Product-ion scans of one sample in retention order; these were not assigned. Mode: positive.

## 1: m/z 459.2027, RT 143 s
strong (>30%): 86.0492 132.0277 158.0120 215.0404
medium (5-30%): 86.0135 130.0122 143.0811 155.0472 155.9962 159.0160 173.0606 187.0434 189.0576 216.0447 245.1247 270.1248 282.1249
weak (<5%): 87.0517 116.0301 127.0509 159.0830 169.0289 171.0457 173.0293 213.0642 227.0423 240.1093 300.1425

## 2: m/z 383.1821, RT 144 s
strong (>30%): 70.0133 169.1028 215.1143
medium (5-30%): 83.9973 86.0138 113.0295 120.0430 127.0503 141.0303 155.0497 169.0287 183.0483 216.1179 266.0960 289.0904 299.0750 317.0868 337.1764
weak (<5%): 116.0319 173.0652 187.0767 220.0843 224.0736 226.1359 238.0942 272.1422 281.0618 325.1183

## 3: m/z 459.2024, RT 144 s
strong (>30%): 86.0495 132.0279 158.0116 215.0415
medium (5-30%): 86.0128 87.9923 130.0113 133.0308 143.0828 155.0482 155.9964 159.0164 159.0797 169.0282 173.0618 187.0434 189.0574 213.0626 216.0437 245.1286 270.1252 282.1288 300.1357
weak (<5%): 127.0108 141.0325 171.0451 197.0287 245.0682

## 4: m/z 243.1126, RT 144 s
strong (>30%): 83.9971 86.0493 98.9318 116.9452
medium (5-30%): 87.0533 95.9990 118.9766 129.0274 129.0651 134.9570 136.9932 141.0342 141.9986 152.9718 158.9707 169.1045 179.0101 197.1029
weak (<5%): 110.0282 137.0525 164.0488 200.9895

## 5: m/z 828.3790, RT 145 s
strong (>30%): 555.2365 612.2603 828.3804
medium (5-30%): 127.0478 155.0486 169.1039 187.0420 217.0943 254.1273 274.1179 287.1164 341.1697 359.1067 413.1597 414.1642 426.1911 470.2574 471.2581 472.2400 509.2304 527.2471 528.2493 537.2250 556.2388 584.2617 594.2481 613.2690 699.3017

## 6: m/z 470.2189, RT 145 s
strong (>30%): 127.0478 155.0485 187.0787 189.0588 201.0970 244.1079
medium (5-30%): 70.0139 86.0133 86.0497 132.0287 155.0858 183.0843 188.0815 202.1012 227.0793 229.0929 245.1091 381.2027
weak (<5%): 102.0084 143.0822 169.0296 171.0460 190.0610 198.0962 211.0829 226.0945 229.1330 254.1312

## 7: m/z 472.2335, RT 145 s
strong (>30%): 127.0481 155.0483 187.0789 189.0586 201.0968 244.1080
medium (5-30%): 70.0135 86.0131 86.0488 132.0283 155.0845 156.0512 169.0314 183.0841 188.0802 190.0610 202.0987 227.0799 229.0935 381.2040
weak (<5%): 116.0286 128.0520 173.0626 201.0634 226.0972 245.1114 286.1224 454.2189

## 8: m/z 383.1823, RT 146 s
strong (>30%): 70.0130 169.1023 215.1140 266.0935
medium (5-30%): 71.0225 83.9959 86.0137 86.0489 113.0286 120.0403 127.0488 132.0250 141.0296 155.0462 169.0290 171.0477 175.0752 183.0469 187.0769 216.1187 220.0849 238.0978 272.1423 282.0916 290.0965 299.0829 317.0821 337.1648

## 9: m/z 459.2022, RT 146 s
strong (>30%): 86.0494 132.0275 158.0120 189.0596 215.0419
medium (5-30%): 83.9960 86.0134 87.9920 127.0147 127.0487 130.0108 133.0315 143.0802 159.0132 173.0606 181.0670 185.0643 187.0445 213.0626 216.0426 227.0421 229.1294 230.0539 245.1274 270.1266 328.1355 344.0675 457.1603

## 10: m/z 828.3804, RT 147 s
strong (>30%): 132.0280 413.1921 828.3803
medium (5-30%): 133.0316 155.0464 169.1050 187.0444 189.0590 217.0931 229.0914 230.0962 254.1291 262.0817 274.1256 282.1283 283.1227 311.1635 318.1182 383.1796 414.1911 426.1956 435.1754 527.2411 555.2422 556.2521 584.2850 826.2537 826.3942

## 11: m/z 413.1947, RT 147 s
strong (>30%): 132.0281
medium (5-30%): 86.0127 86.0490 133.0316 136.0381
weak (<5%): 141.0294 169.0307

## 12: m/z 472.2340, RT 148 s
strong (>30%): 127.0467 132.0280 155.0484 187.0797 201.0967 244.1076
medium (5-30%): 70.0135 86.0127 86.0486 132.0646 143.0471 155.0827 156.0691 169.0318 171.0457 188.0836 189.0600 201.0613 202.0967 211.0829 229.0592 229.0950 245.0906 245.1105 468.1769 472.2357
weak (<5%): 110.0259 229.1322

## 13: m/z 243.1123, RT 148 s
strong (>30%): 83.9967 86.0496 98.9322 116.9449
medium (5-30%): 86.0136 110.0337 118.9783 119.9846 127.0529 132.0613 134.9590 136.9942 138.9527 141.0294 150.9358 152.9742 156.9945 160.0150 162.0133 163.0363 182.9807 185.9629 194.9915 197.1016 201.0253 206.0035 216.0385 228.1802

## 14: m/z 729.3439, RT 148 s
strong (>30%): 132.0284 155.0470 187.0801 244.1062 373.1229 435.1746 458.2183 486.2114 729.3467
medium (5-30%): 86.0502 171.0481 173.0272 201.0589 215.0800 258.0902 260.1032 286.0882 286.1216 327.1128 337.0919 371.1842 374.1269 457.1635 459.2172 543.2373 642.3130 711.3346 727.3373

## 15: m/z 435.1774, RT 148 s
strong (>30%): 322.1234 435.1779
medium (5-30%): 132.0290 154.0136 190.0340 209.0273 276.1137 304.1099 323.1246
weak (<5%): 86.0123 86.0495 110.0306 120.0411 127.0458 129.0657 133.0291 136.0441 145.0262 159.0447 188.0411 235.0893 239.0805 242.0169 254.1332 267.1101 277.1148 325.1303 407.1614

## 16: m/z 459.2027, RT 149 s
strong (>30%): 86.0492 132.0276 185.0633 213.0613 344.0723 457.1605
medium (5-30%): 70.0141 86.0135 116.0297 120.0397 127.0484 128.0337 143.0822 158.0117 167.0509 169.1054 175.9993 185.0280 189.0603 203.0405 214.0635 215.0422 229.1349 231.0398 289.0936 307.1091 316.1311 455.1648

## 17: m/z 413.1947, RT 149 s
strong (>30%): 132.0282
medium (5-30%): 86.0125 86.0494 133.0310 169.0305
weak (<5%): 114.0145 136.0394 141.0296

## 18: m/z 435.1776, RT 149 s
strong (>30%): 322.1224 435.1783
medium (5-30%): 86.0136 132.0280 154.0141 209.0261 276.1146 304.1086 323.1263
weak (<5%): 86.0484 120.0394 128.0689 132.0644 133.0315 134.0325 143.0811 145.0270 189.0544 190.0288 191.0155 197.1026 275.1093 300.0765 305.1154 324.1220 376.1255 425.1656 426.1668

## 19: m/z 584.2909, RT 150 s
strong (>30%): 245.0916
medium (5-30%): 70.0144 86.0150 86.0485 132.0280 148.0268 155.0500 183.1213 199.0809 209.0656 211.1179 227.0793 229.0979 246.0966 260.1092 286.1227 340.1731 471.2024 472.2044 558.0125 584.2927
weak (<5%): 120.0430 173.0644 181.0688 318.1106 341.1767 399.2108 505.1942

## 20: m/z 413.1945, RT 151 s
strong (>30%): 132.0280
medium (5-30%): 86.0128 86.0491 133.0309
weak (<5%): 136.0390 141.0308 169.0278

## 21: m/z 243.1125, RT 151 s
strong (>30%): 83.9967 86.0491
medium (5-30%): 87.0521 98.9305 116.9453 132.0649 197.1002
weak (<5%): 84.0329 110.0283 118.9818 134.9605 136.9933 139.9673 152.9722 157.9813 185.9636 200.9915

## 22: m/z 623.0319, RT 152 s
strong (>30%): 477.9834 540.0027 623.0320
medium (5-30%): 331.9387 351.9474 393.9592 413.9677 415.9658 455.9808 475.9877 541.0062 558.0150
weak (<5%): 289.9234 353.9440 373.9539 457.9769 478.9821

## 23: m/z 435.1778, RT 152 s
strong (>30%): 322.1241 435.1773
medium (5-30%): 84.0352 86.0499 120.0405 132.0286 132.0630 145.0253 154.0122 190.0331 197.1003 209.0274 243.1171 276.1141 304.1105 323.1245
weak (<5%): 70.0137 133.0309 143.0468 157.0466 173.0281 191.0165 195.0605 205.0710 227.0642 240.0860 271.0833 425.1571

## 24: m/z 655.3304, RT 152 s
strong (>30%): 132.0281
medium (5-30%): 86.0133 86.0484 133.0323 245.1272 318.1138 337.0915 338.0966 395.1854 413.1969
weak (<5%): 70.0126 136.0390 155.0493 171.0449 183.1213 187.0842 189.0605 229.0923 229.1358 251.0796 256.1064 282.1276 283.1286 319.1175 414.2025 452.2028 622.0264 653.2756

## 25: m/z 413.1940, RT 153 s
strong (>30%): 86.0490 132.0284
medium (5-30%): 72.0295 86.0129 116.0305 141.0301 173.0979 183.0835 201.0951 282.1612
weak (<5%): 67.9965 70.0129 83.9978 114.0123 120.0395 127.0499 133.0314 136.0390 143.0823 159.0797 167.0520 169.0323 187.0460 187.0822 215.1136

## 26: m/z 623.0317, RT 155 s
strong (>30%): 477.9834 540.0031 623.0317
medium (5-30%): 289.9254 331.9392 351.9474 353.9446 393.9612 413.9678 415.9633 455.9796 457.9791 475.9876 541.0069 558.0142
weak (<5%): 287.9290 291.9222 329.9437 559.0211

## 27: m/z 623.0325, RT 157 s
strong (>30%): 477.9835 540.0025 623.0324
medium (5-30%): 331.9408 351.9466 393.9601 413.9671 415.9639 455.9796 475.9874 541.0073 558.0141
weak (<5%): 287.9320 289.9251 329.9416 353.9430 373.9516 457.9767 559.0165

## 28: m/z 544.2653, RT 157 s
strong (>30%): 132.0278
medium (5-30%): 86.0123 86.0491 129.0637 133.0298 145.0256 173.0601 187.0773 201.0608 244.1066 299.1550 386.1917
weak (<5%): 143.0811 155.0485 186.0945 189.0586 245.1282 258.1248 318.1161 414.2265 455.7313 456.2232 458.1814 465.2360 478.7396 499.2432 527.2518 544.2572

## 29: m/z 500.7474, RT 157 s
strong (>30%): 132.0278
medium (5-30%): 86.0135 86.0493 120.0419 129.0640 133.0315 143.0482 143.0821 173.0627 229.1314 245.0910 299.1553 414.1930 421.2133 471.2121 500.7502
weak (<5%): 84.0332 171.0489 185.0628 186.0962 189.0588 215.1161 244.1054 245.1321 258.1273 286.1250 318.1159 327.1533

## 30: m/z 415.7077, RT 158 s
strong (>30%): 132.0283
medium (5-30%): 84.0326 86.0128 86.0493 129.0648 133.0312
weak (<5%): 70.0164 72.0306 100.0685 116.0343 145.0281 155.0488 169.1421 173.0220 198.0941 199.0791 215.1140 215.1535 229.1331 241.0979 244.1089 258.1249 284.1036 286.1251 312.1750 369.2021 378.2014 386.2310

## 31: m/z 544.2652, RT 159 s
strong (>30%): 132.0279
medium (5-30%): 86.0131 86.0492 145.0263 173.0612 201.0605 245.1273 299.1538 386.1947 544.2679
weak (<5%): 84.0331 129.0629 133.0324 186.0940 188.0759 189.0585 229.0951 244.1061 258.0903 258.1248 286.1194 322.1606 327.1548 370.6712 414.1810 421.2177 464.7334 501.2251

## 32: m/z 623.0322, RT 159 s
strong (>30%): 540.0038 623.0327
medium (5-30%): 331.9401 393.9614 413.9681 415.9630 455.9820 475.9880 477.9843 541.0070 558.0143
weak (<5%): 289.9272 351.9497 457.9779

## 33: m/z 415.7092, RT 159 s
strong (>30%): 132.0282
medium (5-30%): 84.0330 86.0121 86.0492 129.0635 133.0321 209.0640 226.0955 286.1217
weak (<5%): 87.0523 116.0293 143.0843 145.0228 152.1104 184.0840 190.0577 197.1370 215.0963 241.0978 244.1112 245.1294 258.1231 282.0652 301.1411 311.1979 312.1708 368.2143 386.2254

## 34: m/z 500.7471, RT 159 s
strong (>30%): 132.0278 245.0889
medium (5-30%): 84.0340 86.0120 86.0493 120.0409 127.0494 129.0647 133.0316 143.0817 186.0931 187.0779 189.0556 229.1289 241.0996 245.1275 258.1260 299.1537 378.6653 421.2152 421.7281 435.2133 500.7467
weak (<5%): 188.0765 227.1146 286.1253 286.1468 364.6738

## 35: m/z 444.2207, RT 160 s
strong (>30%): 132.0283
medium (5-30%): 84.0327 86.0137 86.0492 87.0539 116.0314 120.0399 129.0654 133.0284 173.0238 174.0316 174.0436 187.0785 229.1359 240.1194 266.0891 286.1256 287.1404 301.1337 315.1450 325.1364
weak (<5%): 181.0686 203.0784 215.1109 283.1146 327.1168 341.1413 358.1563

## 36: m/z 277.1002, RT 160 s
strong (>30%): 120.0407
medium (5-30%): 83.9964 98.9314 103.0106 116.9456 121.0439 134.9596 166.0567
weak (<5%): 149.0254 150.9353 152.9722 186.0629 194.9711

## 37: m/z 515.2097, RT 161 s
strong (>30%): 120.0411 136.0386 265.0999
medium (5-30%): 137.0424 223.0836 224.0855 231.0902 232.0933 249.1021 259.0902 266.1012 293.0974
weak (<5%): 70.0135 84.0334 86.0496 102.0104 119.0102 121.0457 147.0069 181.0707 186.0625 187.0812 189.0592 202.0589 220.0701 285.1018 294.0968 334.1236

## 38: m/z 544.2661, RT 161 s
strong (>30%): 132.0280
medium (5-30%): 86.0482 133.0303 157.0629 173.0641 189.0589 201.0606 245.1276 299.1502 378.6666 471.2477 499.2471 501.2455 527.2410
weak (<5%): 86.0116 116.0319 129.0611 136.0378 186.0944 199.0454 205.1095 242.0879 244.1098 258.1191 386.1934 421.2171 493.9962 542.1857

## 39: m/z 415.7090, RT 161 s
strong (>30%): 132.0284
medium (5-30%): 70.0134 84.0327 86.0491 87.0143 102.0120 120.0406 129.0652 139.0501 143.0822 155.0502 171.0816 183.1222 197.0992 201.1001 227.0816 229.1329 240.1116 253.0504 256.1087 295.1547 322.6920 333.0662 371.1687 413.2463 414.1248
weak (<5%): 254.0822 353.1644

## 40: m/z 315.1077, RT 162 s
strong (>30%): 104.9899 149.0254
medium (5-30%): 98.9313 105.9937 110.0320 116.9429 150.0298 194.9751 274.9489 292.9662
weak (<5%): 120.0412 127.0473 130.0225 130.0503 132.0288 134.9590 138.0160 152.9757 155.0838 168.0555

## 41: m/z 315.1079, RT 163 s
strong (>30%): 104.9905 149.0259
medium (5-30%): 98.9300 110.0290 116.9464 129.0648 150.0279 184.0308 194.9693 292.9695
weak (<5%): 86.0484 105.9930 127.0476 135.0027 156.0445 159.0607 176.9589 274.9561

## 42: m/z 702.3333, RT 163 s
strong (>30%): 86.0496 132.0282 258.1251 286.1219 458.1832 543.2738 571.2722 702.3332
medium (5-30%): 145.0258 171.0835 173.0267 240.1113 241.0959 245.1278 287.1225 354.1916 355.1483 401.1542 412.1758 417.1893 430.1865 440.1708 459.1855 525.2627 526.2587 544.2729 553.2605 572.2724

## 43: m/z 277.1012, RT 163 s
strong (>30%): 98.9316 116.9459 120.0406
medium (5-30%): 83.9974 103.0103 121.0424 134.9584 148.9876 150.9372 152.9732 166.0556 194.9752 195.0847 201.0159 212.9836 231.1014
weak (<5%): 70.0142 84.0298 132.9249 169.0687 186.0580 191.9399

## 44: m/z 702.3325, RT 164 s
strong (>30%): 86.0490 132.0284 241.0966 258.1239 286.1221 430.1853 458.1823 525.2629 543.2747 571.2691
medium (5-30%): 127.0118 145.0261 173.0249 240.1125 245.1278 287.1246 345.0916 354.1904 355.1499 401.1585 417.1904 440.1699 459.1844 526.2571 544.2774 553.2616 572.2747 702.3303

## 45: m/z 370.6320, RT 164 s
strong (>30%): 132.0280 313.1149
medium (5-30%): 86.0143 86.0498 120.0461 133.0311 143.0824 145.0247 171.0825 191.0079 193.0461 229.0439 231.0996 244.0668 259.0797 271.1003 286.0904 291.0987 312.1066 314.0894 317.9817 332.0977 332.1289 340.1010 341.0970 358.1227 359.1145 360.1042

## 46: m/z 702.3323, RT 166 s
strong (>30%): 86.0499 132.0277 245.1280 258.1241 286.1228 458.1824 525.2662 543.2747 571.2693
medium (5-30%): 173.0235 241.0946 268.1107 287.1275 303.1516 345.0958 353.2043 354.1912 355.1517 371.2169 399.2138 412.1734 430.1852 440.1720 459.1841 544.2834 553.2576 572.2747 702.3325

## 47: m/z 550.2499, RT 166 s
strong (>30%): 136.0391 223.0840
medium (5-30%): 137.0423 197.1022 205.0691 225.0980 239.0822 251.0810 312.1400 429.2072
weak (<5%): 86.0488 116.0289 119.0099 127.0483 129.0641 178.0557 188.0452 189.0561 222.0560 224.0891 226.0988 294.1279 326.1231 337.0862 447.2127

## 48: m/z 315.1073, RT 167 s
strong (>30%): 104.9903 149.0253
medium (5-30%): 116.9457 134.9596 150.0276 152.9730 188.0430
weak (<5%): 86.0481 95.0388 98.9302 112.0444 114.0636 116.0283 148.9885 151.0289 156.0691 170.0285 185.0069 194.9703 221.0960 249.0382 279.2095 292.9710

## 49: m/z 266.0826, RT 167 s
strong (>30%): 120.0402
medium (5-30%): 100.9778 103.0089 116.9476 162.9805 174.0605 202.0587 203.0669

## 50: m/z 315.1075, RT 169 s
strong (>30%): 104.9912 149.0256
medium (5-30%): 86.0492 98.9317 105.9923 116.9456 120.0420 129.0662 150.0294 152.9727 194.9721 245.0594 292.9709
weak (<5%): 84.0319 110.0320 134.9592 147.0459 155.0852 193.0495 204.0563 214.9941 224.0566 231.0115 231.0296 249.0427 259.0753 274.9570

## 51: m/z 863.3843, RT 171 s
strong (>30%): 351.1182 397.1262 464.2076 482.2182 510.2142 567.2370 732.3225 863.3851
medium (5-30%): 120.0402 132.0292 183.0820 225.0629 258.1237 279.1166 399.1791 415.1382 462.2265 483.2191 511.2204 528.2262 529.2262 568.2424 585.2549 686.3197 704.3273 714.3199 733.3270 734.3301

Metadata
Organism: Photobacterium galatheae
Instrument: impact HD
Preparation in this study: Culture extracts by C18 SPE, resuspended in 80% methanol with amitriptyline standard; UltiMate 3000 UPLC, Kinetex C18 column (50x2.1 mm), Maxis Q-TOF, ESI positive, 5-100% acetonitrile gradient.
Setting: growth temperature 30 C
Strain: DSM 100496
Extract: water
Medium: DSMZ medium 514
Data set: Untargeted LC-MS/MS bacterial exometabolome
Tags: Natural products
Accession: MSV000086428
